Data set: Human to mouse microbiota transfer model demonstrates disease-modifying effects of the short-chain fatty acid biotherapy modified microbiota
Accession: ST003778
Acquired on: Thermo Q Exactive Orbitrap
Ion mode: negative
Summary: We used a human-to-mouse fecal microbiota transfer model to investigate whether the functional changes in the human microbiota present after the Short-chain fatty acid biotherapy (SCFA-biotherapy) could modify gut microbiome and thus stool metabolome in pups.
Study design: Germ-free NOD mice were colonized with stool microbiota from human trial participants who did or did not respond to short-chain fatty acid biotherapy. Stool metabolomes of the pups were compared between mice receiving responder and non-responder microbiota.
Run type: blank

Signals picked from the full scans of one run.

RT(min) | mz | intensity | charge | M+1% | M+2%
13.27 | 90.971 | 8.1e5 | - | - | -
13.31 | 556.806 | 1.8e5 | - | - | -
13.32 | 100.998 | 2.2e5 | - | - | -
13.34 | 100.993 | 2.0e5 | - | - | -
13.54 | 116.928 | 1.8e5 | - | - | -
13.71 | 134.865 | 1.0e6 | - | - | -
13.71 | 132.868 | 9.8e5 | - | - | -
13.71 | 136.863 | 3.3e5 | - | - | -
13.71 | 105.936 | 1.8e5 | - | - | -
13.78 | 450.842 | 2.9e5 | - | - | -
13.79 | 356.885 | 1.7e5 | - | - | -
13.82 | 409.867 | 1.6e5 | - | - | -
13.89 | 364.873 | 3.9e5 | - | - | -
13.93 | 523.819 | 1.8e5 | - | - | -
13.96 | 397.859 | 4.2e5 | - | - | -
13.98 | 336.888 | 1.8e5 | - | - | -
14.01 | 311.892 | 3.1e5 | - | - | -
14.03 | 344.877 | 5.1e5 | - | - | -
14.04 | 417.856 | 3.5e5 | - | - | -
14.04 | 503.823 | 1.9e5 | - | - | -
14.08 | 96.970 | 6.8e5 | - | - | -
14.09 | 291.895 | 4.8e5 | - | - | -
14.12 | 98.967 | 2.6e5 | - | - | -
14.24 | 361.865 | 1.6e5 | - | - | -
14.27 | 434.843 | 2.6e5 | - | - | -
14.28 | 394.851 | 4.7e5 | - | - | -
14.28 | 500.816 | 3.0e5 | - | - | -
14.43 | 288.886 | 2.4e5 | - | - | -
14.52 | 123.061 | 1.5e6 | - | - | -
14.59 | 515.328 | 2.9e5 | - | - | -
14.62 | 163.073 | 4.1e5 | - | - | -
14.75 | 92.047 | 4.1e5 | - | - | -
14.80 | 92.047 | 4.6e5 | - | - | -
14.88 | 152.060 | 1.6e6 | - | - | -
14.88 | 172.958 | 3.5e5 | - | - | -
14.88 | 174.042 | 2.2e5 | - | - | -
14.91 | 150.023 | 6.5e5 | - | - | -
14.91 | 301.054 | 3.9e5 | - | - | -
14.94 | 165.019 | 2.5e5 | - | - | -
15.05 | 416.842 | 2.1e5 | - | - | -
15.07 | 152.073 | 1.4e6 | - | - | -
15.08 | 310.878 | 3.1e5 | - | - | -
15.08 | 350.870 | 2.3e5 | - | - | -
15.10 | 244.906 | 3.6e5 | - | - | -
15.13 | 344.853 | 2.0e5 | - | - | -
15.16 | 410.824 | 2.3e5 | - | - | -
15.26 | 137.041 | 2.5e6 | - | - | -
15.26 | 159.023 | 2.2e5 | - | - | -
15.31 | 432.815 | 1.7e5 | - | - | -
15.34 | 366.844 | 1.8e5 | - | - | -
15.37 | 95.986 | 5.4e5 | - | - | -
15.40 | 137.054 | 1.5e6 | - | - | -
15.43 | 426.798 | 2.1e5 | - | - | -
15.47 | 448.790 | 1.8e5 | - | - | -
15.55 | 95.986 | 9.1e5 | - | - | -
15.56 | 204.913 | 8.3e5 | - | - | -
15.56 | 326.851 | 2.9e5 | - | - | -
15.61 | 260.880 | 3.3e5 | - | - | -
15.63 | 360.826 | 1.7e5 | - | - | -
15.82 | 342.825 | 3.5e5 | - | - | -
15.83 | 442.774 | 1.8e5 | - | - | -
15.85 | 108.042 | 7.0e5 | - | - | -
15.94 | 108.042 | 1.2e6 | - | - | -
16.04 | 286.079 | 4.0e5 | - | - | -
16.13 | 96.970 | 4.6e5 | - | - | -
16.13 | 525.209 | 2.2e5 | - | - | -
16.13 | 480.737 | 1.8e5 | - | - | -
16.15 | 95.980 | 1.9e5 | - | - | -
16.15 | 398.791 | 1.8e5 | - | - | -
16.24 | 489.232 | 3.5e5 | - | - | -
16.33 | 244.932 | 2.3e5 | - | - | -
16.36 | 247.031 | 3.3e5 | - | - | -
16.36 | 116.950 | 2.8e5 | - | - | -
16.38 | 160.962 | 1.7e5 | - | - | -
16.43 | 96.970 | 4.7e5 | - | - | -
16.44 | 156.952 | 3.8e5 | - | - | -
16.44 | 97.984 | 3.5e5 | - | - | -
16.47 | 376.801 | 2.0e5 | - | - | -
16.47 | 714.477 | 1.7e5 | - | - | -
16.49 | 160.944 | 4.0e5 | - | - | -
16.49 | 116.951 | 2.7e5 | - | - | -
16.49 | 715.472 | 1.7e5 | - | - | -
16.55 | 320.844 | 7.1e5 | - | - | -
16.57 | 162.954 | 3.2e5 | - | - | -
16.57 | 360.798 | 2.7e5 | - | - | -
16.60 | 218.913 | 2.8e5 | - | - | -
16.60 | 160.935 | 2.3e5 | - | - | -
16.61 | 400.816 | 2.4e5 | - | - | -
16.61 | 458.751 | 2.4e5 | - | - | -
16.63 | 156.939 | 3.7e5 | - | - | -
16.63 | 294.826 | 2.4e5 | - | - | -
16.65 | 118.958 | 2.2e6 | - | - | -
16.65 | 182.931 | 1.6e6 | - | - | -
16.65 | 138.941 | 1.5e6 | - | - | -
16.65 | 172.926 | 3.9e5 | - | - | -
16.65 | 282.888 | 3.9e5 | - | - | -
16.65 | 116.951 | 3.2e5 | - | - | -
16.66 | 451.329 | 1.6e6 | 1 | 29 | -
16.66 | 496.711 | 3.0e5 | - | - | -
16.66 | 658.667 | 2.4e5 | - | - | -
16.66 | 354.818 | 1.8e5 | - | - | -
16.68 | 119.002 | 2.7e5 | - | - | -
16.69 | 95.986 | 5.2e6 | - | - | -
16.69 | 358.799 | 8.7e5 | - | - | -
16.69 | 141.974 | 6.3e5 | - | - | -
16.69 | 97.984 | 4.2e5 | - | - | -
16.69 | 376.771 | 4.2e5 | - | - | -
16.69 | 430.739 | 3.9e5 | - | - | -
16.69 | 489.303 | 3.5e5 | - | - | -
16.69 | 300.859 | 3.3e5 | - | - | -
16.69 | 498.772 | 2.0e5 | - | - | -
16.71 | 116.959 | 2.9e7 | - | - | -
16.71 | 160.949 | 2.3e7 | - | - | -
16.71 | 200.942 | 1.1e6 | 1 | 4 | 8
16.71 | 438.772 | 3.3e5 | - | - | -
16.71 | 360.861 | 3.3e5 | - | - | -
16.72 | 222.885 | 5.2e5 | - | - | -
16.72 | 156.913 | 4.1e5 | - | - | -
16.74 | 139.975 | 8.4e6 | - | - | -
16.74 | 436.773 | 7.3e5 | - | - | -
16.74 | 536.731 | 2.9e5 | 1 | 31 | 50
16.74 | 520.756 | 2.4e5 | - | - | -
16.74 | 242.895 | 1.9e5 | - | - | -
16.75 | 154.915 | 2.6e6 | - | - | -
16.75 | 336.818 | 1.6e6 | - | - | -
16.75 | 374.773 | 1.0e6 | - | - | -
16.75 | 276.854 | 8.6e5 | - | - | -
16.75 | 200.903 | 8.2e5 | - | - | -
16.75 | 292.827 | 7.6e5 | - | - | -
16.75 | 254.862 | 7.5e5 | - | - | -
16.75 | 96.970 | 4.5e5 | - | - | -
16.75 | 414.765 | 3.8e5 | - | - | -
16.75 | 118.964 | 2.5e5 | - | - | -
16.75 | 382.843 | 2.2e5 | - | - | -
16.75 | 636.687 | 2.0e5 | - | - | -
16.75 | 322.842 | 1.7e5 | - | - | -
16.77 | 236.861 | 8.8e6 | 1 | 3 | 21
16.77 | 198.905 | 5.5e6 | - | - | -
16.77 | 220.887 | 3.7e6 | - | - | -
16.77 | 260.906 | 2.2e6 | 1 | 5 | 16
16.77 | 172.917 | 1.9e6 | - | - | -
16.77 | 298.862 | 1.4e6 | - | - | -
16.77 | 398.817 | 6.8e5 | - | - | -
16.77 | 338.816 | 5.4e5 | - | - | -
16.77 | 177.931 | 4.7e5 | - | - | -
16.77 | 512.685 | 2.6e5 | - | - | -
16.77 | 116.953 | 2.5e5 | - | - | -
16.77 | 160.938 | 2.1e5 | - | - | -
16.77 | 620.712 | 1.7e5 | - | - | -
16.79 | 216.916 | 1.8e6 | - | - | -
16.79 | 161.952 | 5.5e5 | - | - | -
16.79 | 420.800 | 4.0e5 | - | - | -
16.79 | 254.873 | 3.8e5 | - | - | -
16.80 | 162.947 | 1.8e6 | - | - | -
16.80 | 117.963 | 3.9e5 | - | - | -
16.80 | 278.852 | 2.0e5 | - | - | -
16.80 | 432.737 | 1.9e5 | - | - | -
16.82 | 474.726 | 2.8e5 | - | - | -
16.82 | 392.776 | 2.2e5 | - | - | -
16.83 | 100.965 | 1.8e5 | - | - | -
16.85 | 677.496 | 5.8e5 | - | - | -
16.85 | 558.709 | 1.7e5 | - | - | -
16.86 | 713.474 | 3.6e5 | - | - | -
16.88 | 116.968 | 3.0e5 | - | - | -
16.88 | 116.945 | 2.5e5 | - | - | -
16.88 | 144.954 | 1.7e5 | - | - | -
16.89 | 160.963 | 2.1e5 | - | - | -
16.93 | 116.966 | 2.1e5 | - | - | -
16.96 | 96.970 | 4.5e5 | - | - | -
16.96 | 95.980 | 2.3e5 | - | - | -
16.97 | 487.306 | 1.0e6 | 1 | 30 | -
16.97 | 678.500 | 2.4e5 | - | - | -
17.00 | 116.974 | 1.7e5 | - | - | -
17.30 | 96.977 | 1.8e5 | - | - | -
17.65 | 360.827 | 2.0e5 | - | - | -
17.73 | 326.851 | 2.3e5 | - | - | -
17.73 | 426.798 | 2.0e5 | - | - | -
17.79 | 238.888 | 3.4e5 | - | - | -
17.94 | 410.824 | 2.4e5 | - | - | -
17.97 | 244.906 | 2.9e5 | - | - | -
17.97 | 310.878 | 2.2e5 | - | - | -
17.99 | 344.853 | 2.6e5 | - | - | -
18.00 | 172.958 | 5.3e5 | - | - | -
18.04 | 96.970 | 4.9e5 | - | - | -
18.18 | 328.879 | 2.4e5 | - | - | -
18.20 | 162.960 | 2.8e5 | - | - | -
18.20 | 394.850 | 1.6e5 | - | - | -
18.23 | 228.932 | 3.3e5 | - | - | -
18.25 | 188.939 | 3.5e5 | - | - | -
18.33 | 96.970 | 4.5e5 | - | - | -
18.47 | 100.986 | 2.6e6 | - | - | -
18.51 | 98.967 | 1.8e5 | - | - | -
18.59 | 96.970 | 4.4e5 | - | - | -
18.67 | 96.970 | 4.5e5 | - | - | -
18.72 | 134.916 | 1.8e5 | - | - | -
18.81 | 194.928 | 3.5e5 | - | - | -
18.83 | 96.960 | 6.9e6 | - | - | -
18.83 | 118.942 | 1.7e6 | - | - | -
18.83 | 216.909 | 4.7e5 | - | - | -
18.83 | 192.910 | 3.0e5 | - | - | -
18.83 | 136.940 | 1.7e5 | - | - | -
18.84 | 158.935 | 5.7e5 | - | - | -
18.84 | 98.956 | 3.4e5 | - | - | -
18.84 | 260.873 | 3.2e5 | - | - | -
18.84 | 180.943 | 1.7e5 | - | - | -
18.84 | 254.855 | 1.7e5 | - | - | -
18.86 | 152.918 | 5.7e5 | - | - | -
18.86 | 224.906 | 3.5e5 | - | - | -
18.89 | 258.882 | 2.3e5 | - | - | -
19.42 | 96.970 | 4.5e5 | - | - | -
19.42 | 206.950 | 1.9e5 | - | - | -
19.52 | 228.932 | 3.0e5 | - | - | -
19.52 | 98.967 | 1.7e5 | - | - | -
19.66 | 100.986 | 2.7e6 | - | - | -
19.66 | 96.970 | 4.7e5 | - | - | -
19.99 | 96.970 | 4.5e5 | - | - | -
20.13 | 96.970 | 4.6e5 | - | - | -
20.19 | 262.907 | 3.2e5 | - | - | -
20.19 | 255.901 | 2.2e5 | - | - | -
20.32 | 328.879 | 3.2e5 | - | - | -
20.39 | 394.851 | 2.0e5 | - | - | -
20.53 | 288.886 | 2.4e5 | - | - | -
20.55 | 96.970 | 4.7e5 | - | - | -
20.61 | 235.905 | 2.5e5 | - | - | -
20.81 | 180.958 | 2.0e5 | - | - | -
20.92 | 100.986 | 2.4e6 | - | - | -
20.92 | 222.915 | 6.8e5 | - | - | -
21.60 | 140.966 | 2.9e5 | - | - | -
21.69 | 117.929 | 2.2e5 | - | - | -
21.69 | 188.954 | 1.6e5 | - | - | -
21.71 | 116.929 | 1.8e6 | - | - | -
21.71 | 194.906 | 8.1e5 | - | - | -
21.71 | 134.895 | 3.1e5 | - | - | -
21.73 | 100.986 | 2.2e6 | - | - | -
21.73 | 96.970 | 5.0e5 | - | - | -
21.73 | 244.904 | 2.2e5 | 2 | 18 | -
22.36 | 96.970 | 6.3e5 | - | - | -
22.44 | 100.986 | 2.0e6 | - | - | -
22.60 | 100.986 | 2.0e6 | - | - | -
22.96 | 100.986 | 1.9e6 | - | - | -
23.17 | 96.970 | 5.5e5 | - | - | -
23.37 | 100.986 | 2.0e6 | - | - | -
23.39 | 96.970 | 5.5e5 | - | - | -
23.52 | 183.113 | 4.8e5 | - | - | -
23.68 | 96.970 | 5.1e5 | - | - | -
23.88 | 100.986 | 1.9e6 | - | - | -
24.35 | 100.986 | 1.9e6 | - | - | -
24.45 | 100.986 | 1.9e6 | - | - | -
24.56 | 100.986 | 1.9e6 | - | - | -
24.70 | 106.041 | 2.6e5 | - | - | -
24.93 | 100.986 | 1.9e6 | - | - | -
26.11 | 148.962 | 3.5e5 | - | - | -
26.21 | 164.939 | 3.7e5 | - | - | -
26.29 | 190.919 | 3.7e5 | - | - | -
26.45 | 134.961 | 5.0e5 | - | - | -
26.58 | 90.971 | 3.8e6 | - | - | -
26.63 | 232.896 | 2.5e5 | - | - | -
26.76 | 285.878 | 2.1e5 | - | - | -
26.81 | 256.890 | 4.1e5 | - | - | -
26.81 | 322.862 | 1.9e5 | - | - | -
26.87 | 252.892 | 2.5e5 | - | - | -
26.87 | 296.884 | 2.0e5 | - | - | -
26.87 | 388.833 | 1.9e5 | - | - | -
26.90 | 156.943 | 1.7e6 | 1 | 1 | -
26.92 | 305.874 | 1.7e5 | - | - | -
27.01 | 100.004 | 2.5e5 | - | - | -
27.01 | 112.004 | 1.9e5 | - | - | -
27.06 | 140.919 | 1.8e5 | - | - | -
27.08 | 146.966 | 1.6e6 | - | - | -
27.08 | 167.932 | 8.0e5 | - | - | -
27.08 | 168.949 | 2.2e5 | - | - | -
27.09 | 169.929 | 2.7e5 | - | - | -
27.11 | 100.004 | 2.5e5 | - | - | -
27.12 | 98.967 | 7.4e5 | - | - | -
27.12 | 236.105 | 6.6e5 | 1 | 14 | 6
27.12 | 114.020 | 3.0e5 | - | - | -
27.12 | 188.897 | 2.7e5 | - | - | -
27.12 | 190.895 | 1.8e5 | - | - | -
27.14 | 293.176 | 2.4e6 | 1 | 19 | -
27.14 | 96.970 | 1.9e6 | - | - | -
27.14 | 98.025 | 7.2e5 | - | - | -
27.14 | 210.931 | 5.4e5 | - | - | -
27.14 | 111.020 | 4.7e5 | - | - | -
27.14 | 96.009 | 2.6e5 | - | - | -
27.14 | 138.031 | 2.4e5 | - | - | -
27.14 | 110.025 | 1.8e5 | - | - | -
27.14 | 86.025 | 1.7e5 | - | - | -
27.16 | 235.953 | 2.0e6 | - | - | -
27.16 | 208.934 | 1.3e6 | - | - | -
27.16 | 334.897 | 1.1e6 | 1 | 14 | 52
27.16 | 313.931 | 6.2e5 | 1 | 17 | 12
27.16 | 125.036 | 4.9e5 | - | - | -
27.16 | 99.020 | 4.8e5 | - | - | -
27.16 | 166.984 | 4.6e5 | - | - | -
27.16 | 108.020 | 4.2e5 | - | - | -
27.16 | 286.912 | 3.8e5 | - | - | -
27.16 | 121.029 | 3.8e5 | - | - | -
27.16 | 257.919 | 3.0e5 | - | - | -
27.16 | 171.139 | 2.8e5 | - | - | -
27.16 | 152.046 | 2.6e5 | - | - | -
27.16 | 101.024 | 2.5e5 | - | - | -
27.16 | 150.938 | 2.4e5 | - | - | -
27.16 | 126.056 | 2.3e5 | - | - | -
27.16 | 123.020 | 2.1e5 | - | - | -
27.16 | 141.030 | 2.1e5 | - | - | -
27.16 | 236.953 | 2.0e5 | - | - | -
27.16 | 277.181 | 1.9e5 | - | - | -
27.16 | 286.079 | 1.8e5 | - | - | -
27.16 | 288.909 | 1.8e5 | - | - | -
27.17 | 256.919 | 2.9e6 | - | - | -
27.17 | 258.916 | 1.2e6 | 1 | 9 | 6
27.17 | 232.925 | 4.3e5 | - | - | -
27.17 | 187.861 | 3.0e5 | - | - | -
27.17 | 162.839 | 2.7e5 | - | - | -
27.17 | 160.842 | 2.7e5 | - | - | -
27.17 | 189.858 | 1.7e5 | - | - | -
27.17 | 126.031 | 1.6e5 | - | - | -
27.19 | 94.980 | 3.0e7 | 1 | 0 | 4
27.19 | 172.958 | 1.7e6 | - | - | -
27.19 | 95.980 | 1.7e6 | 1 | 13 | -
27.19 | 252.884 | 7.3e5 | - | - | -
27.19 | 113.036 | 7.2e5 | - | - | -
27.19 | 154.947 | 7.1e5 | - | - | -
27.19 | 254.882 | 6.2e5 | - | - | -
27.19 | 97.041 | 4.6e5 | - | - | -
27.19 | 107.025 | 4.5e5 | - | - | -
27.19 | 102.056 | 3.6e5 | - | - | -
27.19 | 134.036 | 3.3e5 | - | - | -
27.19 | 137.036 | 3.3e5 | - | - | -
27.19 | 134.973 | 3.1e5 | - | - | -
27.19 | 127.051 | 2.8e5 | - | - | -
27.19 | 194.940 | 2.5e5 | - | - | -
27.19 | 332.859 | 2.3e5 | - | - | -
27.19 | 330.861 | 2.3e5 | - | - | -
27.19 | 173.957 | 1.8e5 | - | - | -
27.19 | 164.046 | 1.7e5 | - | - | -
27.20 | 276.932 | 3.8e5 | - | - | -
27.20 | 91.030 | 3.1e5 | - | - | -
27.20 | 113.072 | 2.5e5 | - | - | -
27.20 | 115.051 | 2.5e5 | - | - | -
27.20 | 194.906 | 2.3e5 | - | - | -
27.20 | 139.051 | 1.9e5 | - | - | -
27.20 | 250.948 | 1.8e5 | - | - | -
27.20 | 162.903 | 1.7e5 | - | - | -
27.22 | 136.052 | 7.4e5 | 1 | 7 | 17
27.22 | 121.041 | 2.9e5 | - | - | -
27.22 | 140.046 | 2.8e5 | - | - | -
27.22 | 198.954 | 2.8e5 | - | - | -
27.22 | 103.015 | 1.9e5 | - | - | -
27.22 | 94.985 | 1.8e5 | - | - | -
27.23 | 109.041 | 1.1e6 | 1 | 9 | 4
27.23 | 122.036 | 6.2e5 | - | - | -
27.23 | 148.052 | 4.5e5 | - | - | -
27.23 | 92.025 | 3.8e5 | - | - | -
27.23 | 95.025 | 3.6e5 | - | - | -
27.23 | 111.056 | 3.5e5 | - | - | -
27.23 | 110.036 | 3.2e5 | - | - | -
27.23 | 150.067 | 2.9e5 | - | - | -
27.23 | 230.155 | 2.4e5 | - | - | -
27.25 | 172.970 | 2.9e5 | - | - | -
27.26 | 123.056 | 2.4e5 | - | - | -
27.26 | 269.212 | 2.1e5 | - | - | -
27.26 | 118.041 | 1.7e5 | - | - | -
27.30 | 531.255 | 4.0e5 | - | - | -
27.30 | 168.050 | 3.2e5 | - | - | -
27.30 | 116.928 | 2.6e5 | - | - | -
27.30 | 115.040 | 1.9e5 | - | - | -
27.31 | 106.041 | 1.9e6 | - | - | -
27.31 | 533.253 | 4.1e5 | - | - | -
27.31 | 138.020 | 2.9e5 | - | - | -
27.31 | 124.052 | 2.7e5 | - | - | -
27.31 | 137.024 | 2.2e5 | - | - | -
27.31 | 175.062 | 1.8e5 | - | - | -
27.33 | 206.047 | 2.5e5 | - | - | -
27.34 | 169.834 | 2.1e5 | - | - | -
27.36 | 115.076 | 2.6e5 | - | - | -
27.37 | 166.054 | 6.3e6 | 1 | 6 | 1
27.37 | 94.993 | 5.3e5 | - | - | -
27.37 | 267.025 | 2.9e5 | - | - | -
27.39 | 204.333 | 1.4e6 | - | - | -
27.39 | 204.999 | 1.9e5 | 3 | 59 | -
27.40 | 307.004 | 5.3e5 | 2 | 25 | -
27.42 | 288.156 | 4.5e5 | - | - | -
27.42 | 250.037 | 2.2e5 | - | - | -
27.43 | 235.121 | 2.0e6 | - | - | -
27.43 | 220.147 | 5.5e5 | - | - | -
27.43 | 94.993 | 4.5e5 | - | - | -
27.43 | 246.150 | 2.9e5 | - | - | -
27.43 | 91.022 | 2.3e5 | - | - | -
27.45 | 507.027 | 5.1e5 | - | - | -
27.45 | 490.874 | 2.4e5 | - | - | -
27.45 | 126.905 | 1.9e5 | - | - | -
27.45 | 226.181 | 1.7e5 | - | - | -
27.46 | 221.155 | 2.1e6 | - | - | -
27.46 | 199.170 | 1.8e6 | 1 | 13 | -
27.46 | 276.197 | 4.2e5 | 1 | 21 | -
27.46 | 204.668 | 3.7e5 | - | - | -
27.46 | 261.137 | 3.0e5 | - | - | -
27.46 | 224.340 | 2.1e5 | - | - | -
27.48 | 253.010 | 3.4e6 | 2 | 27 | -
